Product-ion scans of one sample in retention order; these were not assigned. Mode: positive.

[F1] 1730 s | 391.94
peak_mz = [148.84,149.74,166.60,259.47,260.41,278.61,279.66];
y = [886,61,396,93,407,999,44];

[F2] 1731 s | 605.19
peak_mz = [409.86,418.20,492.96,549.08,594.88,605.16];
y = [59,66,391,999,187,105];

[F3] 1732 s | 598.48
peak_mz = [243.32,298.35,299.25,354.66,355.62,362.33,402.59,409.73,410.47,411.24,417.84,418.58,466.78,485.30,486.03,540.91,541.72,579.02,579.97,580.97,598.30];
y = [41,54,122,173,116,53,70,74,96,174,75,56,74,227,52,57,999,73,100,49,103];

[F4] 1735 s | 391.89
peak_mz = [112.47,148.86,166.63,259.84,260.51,278.65];
y = [45,975,488,108,357,999];

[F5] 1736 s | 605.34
peak_mz = [362.38,410.04,418.45,493.11,549.15,594.94,605.17];
y = [57,74,87,417,999,240,128];

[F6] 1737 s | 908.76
peak_mz = [280.78,298.43,300.65,324.99,326.22,326.97,341.91,354.72,355.75,356.75,358.40,359.39,360.47,428.78,429.77,430.70,502.61,503.60,578.51,890.35,891.22,906.97];
y = [45,83,50,109,64,74,82,391,169,269,444,310,215,920,640,999,139,44,46,120,83,198];

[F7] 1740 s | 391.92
peak_mz = [112.48,148.85,166.63,258.82,260.39,278.61,279.70];
y = [47,906,303,57,326,999,45];

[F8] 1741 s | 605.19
peak_mz = [362.47,410.00,418.00,418.93,425.60,436.96,493.01,549.10,594.96,595.94,605.04];
y = [70,106,96,52,47,47,572,999,303,47,128];

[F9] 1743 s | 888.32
peak_mz = [383.61,406.71,509.65,512.01,589.30,607.15,692.88,722.87,738.83,805.21,812.81,828.51,841.91,854.52,856.52,870.82,888.12];
y = [310,217,627,215,167,63,814,147,153,41,76,322,127,125,425,104,999];

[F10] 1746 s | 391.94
peak_mz = [112.60,148.90,166.65,260.29,278.60];
y = [49,920,330,342,999];

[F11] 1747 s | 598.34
peak_mz = [242.68,249.89,298.40,354.83,355.66,362.37,402.03,402.87,410.04,410.91,411.56,417.97,466.84,467.87,485.39,541.49,542.12,578.88,579.99,598.38];
y = [94,41,196,407,53,57,58,66,153,186,51,75,62,41,267,999,300,100,100,64];

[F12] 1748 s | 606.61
peak_mz = [410.46,419.60,493.41,494.22,549.55,550.23,595.96];
y = [66,65,445,79,999,548,84];

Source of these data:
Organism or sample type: Pseudomonas aeruginosa
MS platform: LCQ Advantage
Preparation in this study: Culture extracts fractionated into seven fractions (A-G), each run in triplicate; LC-MS/MS on an LCQ Advantage ion trap.
Sample: treatment: untreated; strain: PA14
Title: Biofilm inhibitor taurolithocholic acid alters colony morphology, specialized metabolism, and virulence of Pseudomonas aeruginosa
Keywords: Bile acids, biofilms, taurolithocholic acid
Accession: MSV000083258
